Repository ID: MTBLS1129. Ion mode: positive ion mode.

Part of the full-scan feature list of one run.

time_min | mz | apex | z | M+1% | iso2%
2.85 | 235.181 | 1.4e6 | 1 | 12 | 1
2.85 | 257.161 | 2.5e4 | - | - | -
2.86 | 533.077 | 3.4e4 | - | - | -
2.86 | 666.092 | 3.2e4 | 2 | 47 | -
2.86 | 533.279 | 2.5e4 | - | - | -
2.88 | 469.750 | 6.0e4 | 1 | 2 | -
2.88 | 469.501 | 5.4e4 | 2 | 52 | -
2.88 | 625.665 | 3.0e4 | 3 | 102 | -
2.94 | 532.618 | 7.2e4 | 3 | 93 | -
2.94 | 632.326 | 7.1e4 | 3 | 107 | -
2.94 | 541.288 | 3.9e4 | 2 | 55 | -
2.95 | 461.234 | 5.6e5 | 1 | 21 | 3
2.95 | 461.454 | 2.6e4 | - | - | -
2.97 | 455.037 | 3.6e4 | 1 | 14 | 11
3.00 | 666.346 | 3.8e4 | 1 | 8 | -
3.00 | 666.547 | 3.0e4 | - | - | -
3.01 | 183.185 | 2.5e4 | 1 | 12 | -
3.02 | 214.919 | 8.6e5 | 1 | 4 | -
3.02 | 84.960 | 7.6e5 | - | - | -
3.02 | 344.878 | 1.5e5 | - | - | -
3.02 | 232.929 | 9.6e4 | - | - | -
3.02 | 298.044 | 4.5e4 | - | - | -
3.02 | 362.888 | 2.5e4 | - | - | -
3.03 | 260.185 | 3.9e5 | - | - | -
3.03 | 461.234 | 1.1e5 | 1 | 24 | 3
3.04 | 325.182 | 3.3e5 | 1 | 16 | 1
3.09 | 627.329 | 1.2e5 | 3 | 123 | -
3.09 | 471.001 | 5.1e4 | - | - | -
3.09 | 470.749 | 5.0e4 | 2 | 61 | -
3.11 | 757.881 | 2.9e4 | 2 | 78 | -
3.11 | 505.590 | 7.2e4 | 3 | 78 | -
3.12 | 506.265 | 4.9e4 | 2 | 53 | -
3.12 | 243.206 | 3.1e4 | - | - | -
3.13 | 470.761 | 6.7e4 | 2 | 50 | -
3.13 | 506.519 | 4.1e4 | - | - | -
3.15 | 229.139 | 2.5e4 | - | - | -
3.15 | 713.687 | 3.2e4 | 3 | 118 | -
3.16 | 239.088 | 2.9e4 | 1 | 10 | -
3.16 | 622.129 | 1.3e5 | 1 | 4 | -
3.16 | 622.327 | 1.1e5 | 1 | 1 | -
3.16 | 621.925 | 7.7e4 | 1 | 19 | -
3.16 | 622.527 | 7.2e4 | - | - | -
3.16 | 777.404 | 6.0e4 | 2 | 57 | -
3.16 | 777.655 | 5.6e4 | 1 | 4 | -
3.16 | 518.606 | 5.2e4 | 3 | 57 | -
3.16 | 777.153 | 3.5e4 | 1 | 45 | -
3.16 | 622.727 | 3.2e4 | - | - | -
3.16 | 518.439 | 3.1e4 | 3 | 148 | -
3.18 | 182.191 | 1.2e6 | 1 | 11 | 1
3.20 | 461.235 | 1.1e5 | 1 | 26 | 3
3.22 | 286.227 | 9.5e4 | 2 | 32 | -
3.23 | 581.641 | 3.2e4 | 3 | 105 | -
3.24 | 449.153 | 9.0e4 | 1 | 17 | 7
3.24 | 576.321 | 4.4e4 | - | - | -
3.24 | 576.070 | 3.1e4 | 2 | 95 | -
3.25 | 506.174 | 3.3e4 | 1 | 19 | 10
3.28 | 445.238 | 7.3e5 | 1 | 24 | 3
3.28 | 445.454 | 4.1e4 | - | - | -
3.30 | 475.251 | 3.4e4 | 1 | 25 | 4
3.31 | 717.712 | 3.4e4 | 3 | 128 | -
3.31 | 538.788 | 2.7e4 | - | - | -
3.32 | 234.150 | 8.1e4 | - | - | -
3.40 | 819.944 | 6.3e4 | 1 | 4 | -
3.40 | 819.692 | 6.1e4 | 2 | 57 | -
3.40 | 656.157 | 5.9e4 | - | - | -
3.40 | 655.955 | 5.9e4 | 1 | 5 | -
3.40 | 656.357 | 3.5e4 | - | - | -
3.40 | 819.440 | 3.2e4 | 1 | 51 | -
3.40 | 655.756 | 3.2e4 | 1 | 24 | -
3.42 | 613.087 | 2.7e4 | - | - | -
3.43 | 516.210 | 7.9e4 | 1 | 21 | -
3.48 | 760.665 | 8.8e4 | 2 | 49 | -
3.48 | 760.913 | 7.7e4 | - | - | -
3.48 | 760.408 | 4.9e4 | 1 | 40 | -
3.50 | 610.577 | 5.5e4 | 1 | 4 | -
3.50 | 813.430 | 5.3e4 | 3 | 130 | -
3.50 | 610.324 | 3.6e4 | 2 | 108 | -
3.52 | 214.919 | 8.8e5 | 1 | 4 | -
3.52 | 84.960 | 7.6e5 | - | - | -
3.52 | 344.878 | 1.6e5 | - | - | -
3.52 | 232.929 | 9.7e4 | - | - | -
3.53 | 646.093 | 3.1e4 | 2 | 40 | -
3.54 | 171.148 | 6.2e4 | 1 | 9 | -
3.56 | 218.212 | 1.5e5 | 1 | 11 | -
3.56 | 678.571 | 5.5e4 | 1 | 5 | -
3.56 | 678.774 | 5.4e4 | - | - | -
3.56 | 847.963 | 4.7e4 | 2 | 56 | -
3.56 | 848.214 | 4.5e4 | 1 | 5 | -
3.56 | 678.975 | 3.3e4 | - | - | -
3.56 | 678.369 | 2.7e4 | 1 | 27 | -
3.58 | 286.200 | 1.2e5 | 1 | 13 | 2
3.62 | 233.080 | 2.1e5 | 1 | 9 | -
3.65 | 788.931 | 6.1e4 | 2 | 56 | -
3.65 | 789.184 | 5.5e4 | 1 | 4 | -
3.65 | 788.680 | 3.3e4 | 1 | 46 | -
3.72 | 255.945 | 2.4e4 | - | - | -
3.75 | 97.992 | 5.3e4 | - | - | -
3.77 | 326.086 | 7.4e4 | 1 | 15 | 27
3.77 | 761.916 | 3.7e4 | - | - | -
3.77 | 914.093 | 3.3e4 | 1 | 7 | -
3.77 | 913.895 | 2.4e4 | 1 | 22 | -
3.78 | 318.206 | 5.9e4 | 1 | 16 | -
3.78 | 914.292 | 2.8e4 | 1 | 5 | -
3.78 | 761.749 | 2.6e4 | 3 | 115 | -
3.79 | 658.362 | 2.6e4 | - | - | -
3.79 | 658.159 | 2.5e4 | 1 | 7 | -
3.88 | 330.149 | 1.2e5 | 1 | 13 | 4
4.01 | 214.919 | 8.4e5 | 1 | 4 | -
4.01 | 84.960 | 7.6e5 | - | - | -
4.01 | 344.878 | 1.5e5 | - | - | -
4.01 | 232.929 | 8.9e4 | - | - | -
4.01 | 298.044 | 3.6e4 | - | - | -
4.05 | 805.448 | 5.1e4 | 1 | 4 | -
4.05 | 805.199 | 5.3e4 | 2 | 58 | -
4.05 | 804.945 | 2.6e4 | 1 | 52 | -
4.28 | 435.167 | 2.8e5 | 1 | 16 | 47
4.28 | 246.244 | 1.9e5 | 1 | 12 | 1
4.28 | 187.127 | 9.0e4 | 1 | 9 | -
4.32 | 261.110 | 9.9e4 | 1 | 12 | 1
4.37 | 412.285 | 2.0e5 | 1 | 24 | -
4.37 | 430.296 | 1.6e5 | 1 | 22 | 4
4.37 | 504.264 | 7.8e4 | 1 | 23 | 5
4.37 | 252.636 | 5.3e4 | 2 | 27 | -
4.37 | 488.294 | 5.0e4 | 1 | 27 | 7
4.40 | 261.110 | 2.3e5 | 1 | 11 | 1
4.40 | 246.151 | 3.7e4 | - | - | -
4.51 | 214.919 | 8.8e5 | 1 | 4 | -
4.51 | 84.960 | 7.5e5 | - | - | -
4.51 | 474.837 | 1.9e5 | - | - | -
4.51 | 344.878 | 1.6e5 | - | - | -
4.51 | 232.929 | 9.5e4 | - | - | -
4.51 | 279.095 | 5.4e4 | 1 | 18 | -
4.51 | 298.044 | 3.7e4 | - | - | -
4.66 | 158.154 | 9.3e4 | 1 | 9 | -
4.71 | 225.195 | 3.6e4 | 1 | 11 | -
4.78 | 260.169 | 2.9e4 | - | - | -
4.86 | 142.976 | 2.9e4 | - | - | -
4.90 | 414.302 | 3.4e5 | 1 | 24 | 3
4.90 | 488.267 | 5.1e4 | 1 | 24 | 4
4.90 | 472.299 | 4.1e4 | 1 | 23 | 5
4.90 | 299.183 | 3.9e4 | 1 | 13 | -
4.90 | 432.311 | 2.7e4 | 1 | 25 | -
4.91 | 274.273 | 4.8e5 | 1 | 14 | 1
4.93 | 130.966 | 3.0e4 | 1 | 4 | -
4.94 | 230.246 | 3.9e4 | 1 | 14 | -
4.98 | 290.269 | 5.4e4 | 1 | 15 | -
5.01 | 214.919 | 8.8e5 | 1 | 4 | -
5.01 | 84.960 | 7.2e5 | - | - | -
5.01 | 474.837 | 1.9e5 | - | - | -
5.01 | 344.878 | 1.5e5 | - | - | -
5.01 | 232.929 | 9.7e4 | - | - | -
5.01 | 298.044 | 3.4e4 | - | - | -
5.02 | 414.299 | 4.7e4 | 1 | 23 | -
5.02 | 125.987 | 2.1e5 | - | - | -
5.08 | 200.239 | 1.9e5 | 1 | 11 | 1
5.11 | 491.228 | 4.4e4 | 1 | 23 | 50
5.11 | 215.158 | 3.6e4 | 1 | 13 | -
5.11 | 288.291 | 2.4e4 | 1 | 15 | -
5.14 | 242.285 | 2.2e5 | 1 | 14 | -
5.18 | 214.252 | 5.7e4 | 1 | 14 | -
5.25 | 230.249 | 2.4e4 | 1 | 15 | -
5.35 | 280.263 | 2.9e4 | 1 | 18 | -
5.35 | 387.323 | 1.0e5 | 1 | 17 | 2
5.42 | 437.193 | 2.5e4 | 1 | 23 | 4
5.45 | 346.198 | 5.7e4 | 1 | 16 | 2
5.45 | 459.245 | 4.3e5 | 1 | 19 | 3
5.45 | 475.221 | 9.7e4 | 1 | 19 | 8
5.46 | 429.368 | 4.5e4 | 1 | 23 | 3
5.47 | 288.200 | 3.1e4 | 1 | 17 | 5
5.51 | 413.337 | 1.5e5 | 1 | 19 | 2
5.51 | 214.919 | 7.4e5 | 1 | 4 | -
5.51 | 84.960 | 5.9e5 | - | - | -
5.51 | 474.837 | 1.6e5 | - | - | -
5.51 | 344.877 | 1.3e5 | 1 | 5 | -
5.51 | 232.929 | 8.4e4 | - | - | -
5.51 | 279.096 | 4.3e4 | 1 | 17 | -
5.51 | 218.912 | 3.2e4 | - | - | -
5.51 | 298.044 | 2.7e4 | - | - | -
5.53 | 302.305 | 4.9e4 | 1 | 17 | 2
5.58 | 288.200 | 4.8e4 | 1 | 16 | -
5.62 | 354.284 | 1.4e5 | 1 | 14 | 2
5.62 | 359.239 | 9.3e4 | 1 | 14 | 2
5.63 | 337.105 | 1.4e5 | 1 | 15 | 2
5.69 | 542.324 | 2.7e4 | 1 | 28 | -
5.73 | 228.270 | 2.4e4 | - | - | -
5.75 | 289.143 | 6.0e4 | 1 | 13 | -
5.75 | 282.281 | 1.4e5 | 1 | 16 | -
5.80 | 494.325 | 5.3e4 | 1 | 20 | 3
5.82 | 688.344 | 4.2e4 | 1 | 30 | 6
5.82 | 242.285 | 2.9e4 | 1 | 16 | -
5.83 | 502.292 | 5.6e4 | 1 | 22 | 4
5.84 | 664.346 | 4.6e4 | 1 | 27 | 6
5.84 | 361.274 | 4.0e4 | 1 | 21 | 3
5.85 | 299.218 | 8.6e4 | 1 | 14 | 2
5.86 | 343.245 | 2.4e4 | 1 | 16 | -
5.88 | 526.293 | 6.4e4 | 1 | 23 | -
5.88 | 478.293 | 3.0e4 | 1 | 21 | 4
5.91 | 502.292 | 8.5e4 | 1 | 21 | -
5.91 | 568.339 | 6.6e4 | 1 | 27 | -
5.91 | 520.341 | 7.2e5 | 1 | 21 | 3
